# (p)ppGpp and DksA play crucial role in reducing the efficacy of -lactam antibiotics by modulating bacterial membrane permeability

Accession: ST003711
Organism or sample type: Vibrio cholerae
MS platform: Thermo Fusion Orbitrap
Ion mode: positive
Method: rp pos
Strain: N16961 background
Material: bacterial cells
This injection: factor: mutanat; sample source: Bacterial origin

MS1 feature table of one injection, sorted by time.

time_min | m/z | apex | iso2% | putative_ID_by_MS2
0.69 | 147.0765 | 2.5e5 | - | Glutamine, C5H10N2O3 [M+H]+
0.69 | 283.0189 | 2.3e5 | - |
0.69 | 216.0631 | 1.8e5 | - |
0.69 | 203.0526 | 1.2e5 | - |
0.69 | 253.0083 | 7.1e4 | - |
0.69 | 243.0265 | 6.2e4 | - |
0.69 | 90.0551 | 5.9e4 | - |
0.69 | 261.0370 | 5.6e4 | - |
0.72 | 148.0605 | 1.6e7 | - | C5H9NO4 [M+H]+
0.72 | 130.0500 | 1.7e6 | - |
0.72 | 102.0551 | 3.2e5 | - | C4H8NO2+
0.72 | 84.0445 | 2.8e5 | - |
0.72 | 291.1299 | 1.2e5 | - |
0.72 | 247.0577 | 1.1e5 | - |
0.72 | 449.1163 | 1.1e5 | - |
0.72 | 104.0707 | 1.0e5 | - |
0.72 | 118.0863 | 5.5e4 | - |
0.75 | 490.1767 | 5.6e5 | - |
0.75 | 369.1505 | 8.7e4 | - |
0.78 | 112.0507 | 1.2e6 | - |
0.78 | 391.1824 | 1.6e5 | - | C15H27N4O8+
0.78 | 196.0948 | 8.5e4 | - |
0.78 | 381.0794 | 5.1e4 | - |
0.78 | 586.1956 | 5.1e4 | - |
0.81 | 162.0762 | 4.9e5 | - | C6H12NO4+
0.81 | 116.0708 | 4.4e5 | - |
0.81 | 235.0925 | 3.9e5 | - |
0.81 | 365.1055 | 3.7e5 | - |
0.81 | 325.1129 | 2.3e5 | - |
0.81 | 427.0952 | 1.6e5 | - |
0.81 | 608.0890 | 1.5e5 | - |
0.81 | 161.0921 | 1.5e5 | - | C6H13N2O3+
0.81 | 204.0866 | 1.4e5 | - | C8H14NO5+
0.81 | 360.1501 | 1.1e5 | - |
0.81 | 222.0972 | 1.1e5 | - |
0.81 | 244.0792 | 6.9e4 | - |
0.81 | 603.1534 | 5.5e4 | - |
0.81 | 262.1034 | 4.3e4 | - |
0.84 | 247.1289 | 5.4e5 | - |
0.84 | 324.0591 | 2.0e5 | - |
0.84 | 527.1583 | 1.8e5 | - |
0.84 | 560.0790 | 1.6e5 | - | C15H24N5O14P2+
0.84 | 667.2291 | 1.5e5 | - |
0.84 | 487.1658 | 1.2e5 | - |
0.84 | 649.2186 | 9.3e4 | - |
0.84 | 249.1081 | 8.9e4 | - |
0.84 | 829.2819 | 8.2e4 | - |
0.84 | 522.2029 | 7.5e4 | - |
0.84 | 689.2111 | 6.2e4 | - |
0.84 | 245.1132 | 6.1e4 | - |
0.84 | 219.0975 | 5.9e4 | - |
0.84 | 144.0656 | 4.6e4 | - |
0.90 | 217.0319 | 1.2e5 | - |
0.96 | 157.0108 | 2.0e5 | - |
0.96 | 322.9928 | 5.2e4 | - |
0.96 | 341.0034 | 4.2e4 | - | C6H15O12P2+
0.99 | 218.9812 | 4.0e4 | - |
1.05 | 79.0214 | 2.0e6 | 5 |
1.05 | 101.0033 | 4.1e5 | - |
1.05 | 277.1031 | 1.4e5 | - |
1.05 | 157.0352 | 1.2e5 | - | C4H13O2S2+
1.05 | 179.0171 | 5.1e4 | - |
1.08 | 231.6134 | 1.6e5 | - |
1.08 | 462.2195 | 1.2e5 | - |
1.11 | 247.1289 | 2.9e5 | - |
1.14 | 152.0568 | 1.2e6 | - |
1.14 | 118.0864 | 6.1e5 | - |
1.14 | 72.0809 | 1.3e5 | - |
1.14 | 136.0618 | 1.0e5 | - | C5H6N5+
1.17 | 348.0704 | 3.5e5 | - |
1.17 | 174.0386 | 2.8e5 | - |
1.17 | 325.0880 | 1.9e5 | - |
1.17 | 303.1061 | 1.2e5 | - | C10H11N10O2+
1.17 | 244.0928 | 6.9e4 | - |
1.17 | 395.1423 | 6.3e4 | - |
1.17 | 190.0125 | 5.3e4 | - |
1.17 | 148.0969 | 5.0e4 | - |
1.20 | 113.0347 | 6.3e5 | - | C4H5N2O2+
1.20 | 364.0653 | 8.9e4 | - |
1.22 | 245.0632 | 2.0e5 | - |
1.22 | 249.1081 | 1.3e5 | - |
1.22 | 231.0976 | 6.1e4 | - |
1.28 | 308.0911 | 3.4e5 | 4 |
1.37 | 124.0394 | 4.8e6 | - | C6H6NO2+
1.40 | 150.0585 | 5.6e5 | - | Methionine, C5H11NO2S [M+H]+
1.40 | 133.0319 | 7.4e4 | - | C5H9O2S+
1.43 | 139.0503 | 5.5e4 | - | C6H7N2O2+
1.49 | 364.0653 | 5.2e4 | - |
1.52 | 148.9758 | 4.1e4 | - |
1.55 | 245.0632 | 1.2e5 | - |
1.58 | 215.0162 | 4.8e4 | - |
1.67 | 175.0017 | 4.2e4 | - |
1.70 | 137.0459 | 2.4e6 | - |
1.70 | 295.0664 | 4.9e5 | - |
1.70 | 273.0843 | 3.4e5 | - | C10H9N8O2+
1.73 | 159.0278 | 3.0e5 | - |
1.84 | 130.0500 | 6.2e4 | - |
1.93 | 245.1132 | 4.9e4 | - |
1.93 | 148.9758 | 4.6e4 | - |
1.99 | 248.0319 | 6.4e4 | - | Pyridoxal 5'-phosphate, C8H10NO6P [M+H]+
2.08 | 102.9704 | 8.4e4 | - |
2.08 | 462.1467 | 4.8e4 | - |
2.23 | 206.0482 | 9.6e4 | - | C7H12NO4S+
2.23 | 202.1802 | 7.8e4 | - | 4-Hydroxy-1-(2-hydroxyethyl)-2,2,6,6-tetramethylpiperidine, C11H23NO2 [M+H]+
2.26 | 148.9758 | 4.3e4 | - |
2.35 | 165.0910 | 4.2e4 | - |
2.44 | 113.0347 | 2.9e5 | 4 | C4H5N2O2+
2.44 | 511.1284 | 4.3e4 | - |
2.46 | 267.0588 | 2.9e5 | 2 |
2.46 | 245.0769 | 2.9e5 | - |
2.46 | 329.0293 | 4.9e4 | - |
2.64 | 371.1015 | 1.1e6 | - |
2.64 | 182.0813 | 6.4e5 | 1 | Tyrosine, C9H11NO3 [M+H]+
2.64 | 221.1537 | 4.4e5 | - | C14H21O2+
2.64 | 165.0547 | 6.6e4 | 20 |
2.64 | 136.0757 | 4.3e4 | - | C8H10NO+
2.67 | 89.0599 | 8.0e4 | - | C4H9O2+
2.73 | 132.1021 | 7.3e5 | - |
2.73 | 86.0966 | 1.6e5 | - | C5H12N+
2.79 | 148.9758 | 4.6e4 | - |
2.85 | 176.0376 | 9.7e4 | - | C6H10NO3S+
3.00 | 132.1020 | 1.7e6 | - |
3.00 | 86.0966 | 2.9e5 | - |
3.00 | 259.0925 | 8.7e4 | - |
3.14 | 307.0833 | 2.8e5 | - |
3.14 | 613.1594 | 5.1e4 | - |
3.26 | 153.1275 | 4.6e5 | - |
3.26 | 148.9758 | 4.6e4 | - |
3.32 | 85.1013 | 6.6e4 | - |
3.38 | 445.1203 | 8.6e5 | - |
3.38 | 234.2428 | 5.1e4 | - | C13H32NO2+
3.44 | 152.0568 | 2.3e5 | - | C5H6N5O+
3.44 | 284.0990 | 2.2e5 | - | C10H14N5O5+
3.50 | 148.9758 | 4.2e4 | - |
3.53 | 109.1013 | 5.8e4 | - | C8H13+
3.59 | 239.1982 | 4.0e5 | - |
3.71 | 268.1042 | 3.7e6 | - |
3.71 | 136.0618 | 6.7e4 | - |
3.71 | 269.1014 | 6.4e4 | - |
3.71 | 290.0860 | 6.0e4 | - |
3.73 | 380.1123 | 8.0e4 | - |
3.73 | 169.0472 | 5.6e4 | - |
3.82 | 261.1445 | 7.4e4 | - |
3.85 | 194.1176 | 1.1e5 | - |
3.88 | 137.0459 | 5.6e6 | - |
3.88 | 269.0883 | 5.4e6 | 1 |
3.88 | 537.1694 | 4.6e6 | 4 |
3.88 | 270.0855 | 8.0e4 | - |
3.88 | 430.1570 | 6.3e4 | - |
3.88 | 353.0406 | 4.8e4 | - |
3.88 | 489.2306 | 4.2e4 | - |
3.91 | 284.0992 | 1.2e7 | - | C10H14N5O5+
3.91 | 552.1802 | 3.4e6 | 4 |
3.91 | 152.0568 | 2.0e6 | - |
3.91 | 567.1908 | 5.3e5 | - |
3.91 | 285.0961 | 1.9e5 | - |
3.91 | 153.0538 | 3.9e4 | - |
3.94 | 247.1289 | 3.3e5 | - | Val-Glu, C10H18N2O5 [M+H]+
3.94 | 574.1618 | 1.1e5 | - |
3.97 | 291.0701 | 5.0e5 | - |
3.97 | 306.0809 | 1.6e5 | - |
4.03 | 375.1147 | 6.6e4 | - |
4.06 | 268.1041 | 2.3e5 | - | 2'-Deoxyguanosine, C10H13N5O4 [M+H]+
4.06 | 290.0860 | 6.4e4 | - |
4.09 | 137.0459 | 3.5e5 | - |
4.09 | 275.0751 | 2.2e5 | - |
4.21 | 290.1710 | 2.1e5 | - |
4.24 | 263.0697 | 3.8e5 | - | C9H15N2O5S+
4.27 | 217.1547 | 1.1e5 | - | C10H21N2O3+
4.27 | 356.1201 | 6.6e4 | - | C13H18N5O7+
4.27 | 590.6705 | 4.9e4 | - |
4.32 | 404.6823 | 9.6e4 | - |
4.32 | 808.3572 | 7.9e4 | - |
4.32 | 624.6372 | 5.5e4 | - |
4.32 | 627.6431 | 4.2e4 | - |
4.35 | 597.6783 | 6.5e5 | - |
4.35 | 608.6695 | 2.3e5 | - |
4.35 | 619.6605 | 9.1e4 | - |
4.35 | 616.6518 | 6.0e4 | - |
4.35 | 609.6575 | 4.4e4 | - |
4.35 | 630.6517 | 3.9e4 | - |
4.38 | 276.1080 | 1.5e6 | - | C11H18NO7+
4.38 | 573.1905 | 9.7e5 | - |
4.38 | 298.0899 | 9.2e5 | - | C11H17NNaO7+
4.38 | 314.0637 | 6.5e4 | - |
4.38 | 321.1658 | 5.1e4 | - |
4.41 | 318.1660 | 6.5e4 | - |
4.41 | 737.3201 | 6.0e4 | - |
4.50 | 166.0863 | 4.2e6 | - | C9H12NO2+
4.50 | 120.0809 | 6.5e5 | - | C8H10N+
4.50 | 387.7090 | 4.8e4 | - |
4.53 | 479.1873 | 6.0e4 | - | C19H31N2O12+
4.56 | 298.1147 | 1.4e5 | - |
4.59 | 808.3571 | 2.3e5 | - |
4.59 | 404.6823 | 1.4e5 | - |
4.59 | 288.1918 | 1.1e5 | - | C13H26N3O4+
4.59 | 367.6408 | 7.2e4 | - |
4.62 | 318.2024 | 4.5e4 | - |
4.65 | 525.1828 | 1.0e5 | - |
4.71 | 219.1339 | 6.0e4 | - |
